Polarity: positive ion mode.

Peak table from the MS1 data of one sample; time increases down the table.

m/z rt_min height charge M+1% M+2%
349.301 12.18 4.2e1 - - -
143.968 12.19 4.2e1 - - -
145.954 12.19 2.1e1 - - -
415.309 12.19 8.5e1 - - -
113.966 12.19 6.4e1 - - -
518.333 12.19 5.5e1 - - -
182.976 12.19 5.3e1 - - -
111.977 12.19 1.5e1 - - -
113.018 12.20 3.0e1 - - -
327.258 12.21 6.1e1 - - -
182.971 12.21 5.9e1 - - -
137.970 12.21 1.5e1 - - -
102.091 12.21 5.1e0 - - -
537.348 12.22 2.0e1 - - -
110.020 12.23 5.5e1 - - -
223.992 12.23 3.3e1 - - -
445.356 12.24 9.1e0 - - -
480.321 12.24 3.9e1 - - -
140.960 12.25 2.8e1 - - -
100.010 12.25 1.9e1 - - -
486.125 12.25 6.1e0 - - -
184.988 12.26 5.4e1 - - -
115.966 12.26 3.3e1 - - -
169.979 12.26 1.0e1 - - -
101.507 12.26 8.1e0 - - -
184.991 12.27 5.7e1 - - -
113.015 12.27 2.6e1 - - -
415.207 12.28 2.0e1 - - -
101.072 12.28 1.5e1 - - -
341.381 12.28 8.1e0 - - -
128.948 12.30 2.0e1 - - -
101.018 12.30 9.5e0 - - -
125.971 12.30 1.6e1 - - -
512.407 12.30 9.1e0 - - -
158.969 12.32 6.4e1 - - -
415.303 12.32 5.8e1 - - -
149.956 12.32 1.3e1 - - -
532.380 12.32 1.1e1 - - -
490.275 12.33 1.4e1 - - -
166.989 12.34 1.3e1 - - -
